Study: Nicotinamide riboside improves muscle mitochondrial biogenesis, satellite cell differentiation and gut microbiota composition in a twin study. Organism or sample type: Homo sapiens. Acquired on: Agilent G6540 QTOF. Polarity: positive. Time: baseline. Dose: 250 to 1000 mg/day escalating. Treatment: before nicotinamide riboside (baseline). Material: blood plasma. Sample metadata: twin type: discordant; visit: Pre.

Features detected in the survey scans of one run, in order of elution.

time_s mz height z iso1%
686 711.207 5.4e2 - -
686 196.151 5.2e2 - -
686 165.110 4.9e2 - -
686 422.348 4.6e2 - -
686 703.540 4.4e2 - -
686 440.387 4.1e2 - -
686 267.227 3.9e2 - -
687 462.320 6.1e2 - -
687 244.263 4.6e2 - -
687 90.935 1.1e3 - -
687 176.142 7.0e2 - -
687 306.279 5.2e2 - -
687 252.123 4.6e2 - -
688 343.294 4.8e2 - -
688 566.570 4.7e2 - -
688 352.326 4.1e2 - -
689 208.170 6.2e2 - -
689 256.172 6.2e2 - -
689 382.331 4.5e2 - -
689 497.424 1.1e3 - -
689 251.154 8.0e2 - -
689 256.227 5.4e2 - -
689 126.110 5.1e2 - -
689 349.294 4.1e2 - -
690 351.329 9.7e2 - -
690 121.089 6.0e2 - -
690 224.130 6.0e2 - -
690 383.398 5.0e2 - -
690 542.425 4.9e2 - -
690 318.026 4.7e2 - -
690 629.502 4.6e2 - -
690 313.328 4.0e2 - -
690 288.254 5.4e2 - -
691 211.170 5.0e2 - -
691 174.127 4.6e2 - -
692 72.044 1.0e3 - -
692 226.122 4.8e2 - -
692 107.070 4.3e2 - -
692 155.117 6.2e2 - -
692 364.308 6.1e2 - -
692 89.060 5.2e2 - -
692 272.186 5.0e2 - -
692 272.255 4.2e2 - -
692 135.055 4.0e2 - -
693 199.130 1.2e3 - -
693 114.091 1.0e3 - -
693 372.348 6.4e2 - -
693 343.296 5.6e2 - -
693 484.400 5.2e2 - -
693 454.373 7.8e2 - -
693 211.088 4.3e2 - -
693 437.376 4.2e2 - -
693 253.191 4.1e2 - -
694 147.983 6.8e2 - -
694 429.340 6.4e2 - -
694 688.519 5.9e2 1 61
694 153.101 4.1e2 - -
694 167.118 3.9e2 - -
695 223.217 6.8e2 - -
695 356.192 5.5e2 - -
695 178.123 5.4e2 - -
695 156.139 4.1e2 - -
695 786.201 4.0e2 - -
695 410.344 5.5e2 - -
695 111.091 5.1e2 - -
695 406.202 5.1e2 - -
695 508.544 5.1e2 - -
695 283.173 4.9e2 - -
695 252.204 4.3e2 - -
696 378.326 1.2e3 - -
696 214.178 7.4e2 - -
696 111.055 6.7e2 - -
696 394.317 5.1e2 - -
696 572.459 4.5e2 - -
696 169.086 4.2e2 - -
697 243.207 7.7e2 - -
697 356.314 5.1e2 - -
697 159.158 1.2e3 - -
697 136.051 7.1e2 - -
697 337.329 7.1e2 - -
697 172.097 5.2e2 - -
697 498.398 4.6e2 - -
697 392.293 3.9e2 - -
698 145.076 7.0e2 - -
698 225.124 5.5e2 - -
698 164.144 4.8e2 - -
698 388.253 4.6e2 - -
698 242.221 8.1e2 - -
698 251.154 6.3e2 - -
698 365.344 6.0e2 - -
698 244.262 4.0e2 - -
699 325.199 6.0e2 - -
699 410.347 4.6e2 - -
699 272.259 4.6e2 - -
700 167.116 5.4e2 - -
700 528.435 5.0e2 - -
700 294.253 4.3e2 - -
700 144.138 4.0e2 - -
700 182.984 3.8e2 - -
700 239.082 1.3e3 - -
700 396.355 7.3e2 - -
700 279.158 6.1e2 - -
700 200.129 3.9e2 - -
701 364.307 9.6e2 - -
701 283.174 6.9e2 - -
701 312.157 4.6e2 - -
701 83.060 3.9e2 - -
701 200.199 5.9e2 - -
701 136.056 4.0e2 - -
702 280.239 5.5e2 - -
703 243.134 8.2e2 - -
703 208.170 5.9e2 - -
703 369.349 4.6e2 - -
703 382.333 4.4e2 - -
703 266.222 9.2e2 - -
703 182.136 5.0e2 - -
703 708.507 4.4e2 - -
704 381.341 8.1e2 - -
704 234.098 7.9e2 - -
704 379.319 4.5e2 - -
704 294.207 4.2e2 - -
704 152.118 1.1e3 - -
704 251.185 7.1e2 - -
704 347.315 6.2e2 - -
704 225.197 5.3e2 - -
704 150.076 4.5e2 - -
704 211.142 4.1e2 - -
705 255.206 4.7e2 - -
706 392.344 5.5e2 - -
706 746.558 4.1e2 - -
706 586.452 3.9e2 - -
706 193.142 8.9e2 - -
706 277.200 7.9e2 - -
706 372.350 5.1e2 - -
706 356.076 4.9e2 - -
707 394.165 8.5e2 - -
707 352.316 4.7e2 - -
708 139.050 1.1e3 - -
708 244.264 8.6e2 - -
708 224.127 8.1e2 - -
708 145.075 5.6e2 - -
708 228.228 5.5e2 - -
708 126.111 4.5e2 - -
708 212.118 4.3e2 - -
709 62.929 7.7e2 - -
709 157.170 6.7e2 - -
709 172.133 5.7e2 - -
709 349.292 4.6e2 - -
709 572.460 3.9e2 - -
709 136.050 1.1e3 - -
709 256.175 6.8e2 - -
709 133.078 6.8e2 - -
709 498.406 4.2e2 - -
710 251.156 7.1e2 - -
710 116.070 5.3e2 - -
710 107.070 3.9e2 - -
711 283.177 7.4e2 - -
711 131.081 6.0e2 - -
711 170.153 5.2e2 - -
711 453.347 4.9e2 - -
711 178.124 4.0e2 - -
711 214.252 4.0e2 - -
711 255.159 3.9e2 - -
711 131.162 7.1e2 - -
711 462.324 4.9e2 - -
711 542.433 4.3e2 - -
711 211.170 4.1e2 - -
712 122.080 9.3e2 - -
712 306.275 6.0e2 - -
712 454.372 6.0e2 - -
712 383.399 5.4e2 - -
712 323.285 4.8e2 - -
712 366.317 4.7e2 - -
712 147.984 5.9e2 - -
712 300.202 5.2e2 - -
712 225.194 5.1e2 - -
712 604.384 4.5e2 - -
712 528.421 4.3e2 - -
712 213.121 4.0e2 - -
712 272.255 3.9e2 - -
713 195.184 8.3e2 - -
713 167.153 6.6e2 - -
713 256.229 4.6e2 - -
713 140.126 4.2e2 - -
713 563.467 4.2e2 - -
713 703.535 4.2e2 - -
713 283.281 4.0e2 - -
714 230.176 6.8e2 - -
714 665.459 6.2e2 - -
714 164.144 5.7e2 - -
714 155.117 5.6e2 - -
714 392.290 4.7e2 - -
714 586.477 4.2e2 - -
714 391.342 8.0e2 - -
714 169.088 5.8e2 - -
714 352.321 5.2e2 - -
714 209.132 4.5e2 - -
714 202.180 4.2e2 - -
715 239.082 1.1e3 - -
715 245.193 7.2e2 - -
715 341.132 5.1e2 - -
715 300.198 5.1e2 - -
715 224.127 6.9e2 - -
715 167.116 5.0e2 - -
715 145.076 4.5e2 - -
715 235.130 4.2e2 - -
716 396.359 6.3e2 - -
716 114.064 6.0e2 - -
716 251.184 5.8e2 - -
716 288.252 5.6e2 - -
716 89.060 5.0e2 - -
716 240.199 4.7e2 - -
716 311.184 4.6e2 - -
717 297.240 4.8e2 - -
717 195.148 1.2e3 - -
717 484.408 7.7e2 - -
717 243.134 6.9e2 - -
717 349.295 5.7e2 - -
717 139.052 4.6e2 - -
717 306.279 4.5e2 - -
718 216.196 6.7e2 - -
718 350.290 5.9e2 - -
718 211.087 3.9e2 - -
719 372.274 7.5e2 - -
719 496.343 6.3e2 - -
719 484.399 5.8e2 - -
719 181.170 5.7e2 - -
719 454.379 5.3e2 1 47
719 498.400 5.2e2 - -
719 343.296 4.8e2 - -
719 312.158 5.6e2 - -
719 290.287 5.0e2 - -
719 716.553 4.4e2 - -
720 440.382 6.0e2 - -
720 369.348 4.6e2 - -
720 227.155 1.5e3 - -
720 147.054 5.7e2 - -
720 138.102 5.2e2 - -
720 131.081 5.0e2 - -
720 542.425 4.6e2 - -
720 126.109 4.4e2 - -
720 235.132 4.1e2 - -
721 285.299 1.3e3 - -
721 199.129 1.3e3 - -
721 378.328 7.7e2 - -
721 213.196 7.4e2 - -
721 528.432 5.0e2 - -
721 528.407 4.4e2 - -
722 209.163 6.6e2 - -
722 169.132 4.3e2 - -
722 153.139 6.5e2 - -
722 208.134 5.0e2 - -
723 152.117 6.7e2 - -
723 313.329 6.5e2 - -
723 184.145 4.8e2 - -
723 426.366 4.6e2 - -
723 211.144 4.5e2 - -
723 240.195 3.9e2 - -
723 242.221 7.2e2 - -
723 396.352 6.9e2 - -
723 110.059 5.1e2 - -
723 380.297 4.9e2 - -
723 288.255 4.1e2 - -
723 294.202 4.0e2 - -
724 227.173 1.7e3 - -
724 337.326 8.1e2 - -
724 193.140 6.0e2 - -
724 356.077 4.8e2 - -
724 143.154 4.5e2 - -
725 311.188 3.9e2 - -
725 195.149 1.3e3 - -
725 312.158 6.3e2 - -
725 198.185 4.2e2 - -
726 62.929 6.4e2 - -
726 208.170 5.4e2 - -
726 141.102 5.4e2 - -
726 74.096 5.1e2 - -
726 213.103 4.4e2 - -
726 114.064 6.4e2 - -
726 133.078 5.7e2 - -
726 498.406 5.7e2 - -
726 440.374 5.2e2 - -
726 645.495 4.8e2 - -
727 255.205 6.6e2 - -
727 256.228 5.0e2 - -
727 453.344 4.9e2 - -
727 356.315 4.6e2 - -
727 790.585 4.4e2 - -
727 364.145 3.9e2 - -
728 408.331 6.5e2 - -
728 127.086 6.0e2 - -
728 732.546 5.4e2 - -
728 156.139 4.8e2 - -
728 295.229 4.3e2 - -
728 182.135 4.1e2 - -
728 689.522 4.8e2 - -
729 138.101 4.1e2 - -
730 251.156 8.1e2 - -
730 128.107 5.7e2 - -
730 172.100 4.9e2 - -
730 131.962 4.2e2 - -
730 352.323 6.3e2 - -
730 297.241 4.2e2 - -
731 242.222 8.5e2 - -
731 279.161 6.2e2 - -
731 133.102 4.3e2 - -
731 185.126 3.9e2 - -
731 202.180 4.5e2 - -
731 164.143 4.3e2 - -
731 312.160 4.3e2 - -
731 183.101 4.1e2 - -
731 184.170 4.0e2 - -
732 210.157 5.5e2 - -
732 223.989 5.3e2 - -
732 349.294 4.2e2 - -
732 716.549 4.2e2 - -
732 294.256 4.0e2 - -
733 659.510 5.8e2 - -
733 335.280 4.1e2 - -
733 156.137 6.0e2 - -
733 665.457 5.5e2 - -
733 268.227 4.9e2 - -
733 178.122 4.9e2 - -
733 223.217 4.8e2 - -
733 393.320 4.3e2 - -
733 183.146 4.0e2 - -
734 337.327 7.4e2 - -
734 280.239 6.9e2 - -
734 166.122 5.2e2 - -
734 306.280 4.9e2 - -
734 196.127 4.3e2 - -
734 213.143 7.6e2 - -
734 111.055 5.9e2 - -
734 498.399 5.1e2 - -
734 272.258 4.7e2 - -
734 386.357 4.0e2 - -
735 114.056 1.4e3 - -
735 169.131 5.9e2 - -
735 645.501 5.7e2 - -
735 315.112 4.1e2 - -
735 396.330 4.1e2 - -
736 224.128 8.9e2 - -
736 277.199 8.4e2 - -
736 214.181 8.1e2 - -
736 209.162 7.3e2 - -
736 396.352 4.4e2 - -
736 327.203 4.0e2 - -
736 244.263 3.9e2 - -
736 680.513 3.8e2 - -
736 322.282 6.2e2 - -
736 786.204 4.7e2 - -
737 341.132 5.5e2 - -
737 131.081 4.9e2 - -
737 227.210 4.3e2 - -
737 174.128 4.2e2 - -
737 337.325 7.6e2 - -
737 184.143 5.5e2 - -
737 354.333 5.3e2 - -
737 172.098 4.4e2 - -
738 251.154 5.6e2 - -
738 152.118 5.4e2 - -
738 188.128 4.7e2 - -
739 235.152 4.7e2 - -
739 676.680 4.7e2 - -
739 394.315 4.5e2 - -
739 318.028 4.3e2 - -
739 392.287 4.2e2 - -
739 138.102 3.9e2 - -
739 230.177 6.9e2 - -
739 364.142 6.4e2 - -
739 169.086 5.6e2 - -
739 197.128 5.5e2 - -
740 453.342 6.0e2 - -
740 251.183 5.6e2 - -
740 251.157 5.1e2 - -
740 197.153 3.9e2 - -
741 337.329 8.4e2 - -
741 394.161 4.6e2 - -
741 267.230 4.5e2 - -
741 508.546 4.3e2 - -
741 181.169 5.3e2 - -
741 349.291 5.1e2 - -
741 167.117 4.9e2 - -
742 341.356 4.5e2 - -
742 208.134 6.1e2 - -
742 629.504 4.1e2 - -
743 542.426 4.2e2 - -
744 266.222 1.2e3 - -
744 172.095 5.6e2 - -
744 365.345 7.9e2 - -
745 200.201 4.5e2 - -
745 319.288 5.3e2 - -
745 209.203 5.0e2 - -
745 133.076 4.7e2 - -
745 59.060 4.0e2 - -
746 224.134 4.0e2 - -
747 193.143 6.9e2 - -
747 228.230 6.8e2 - -
747 156.139 5.2e2 - -
747 133.103 3.9e2 - -
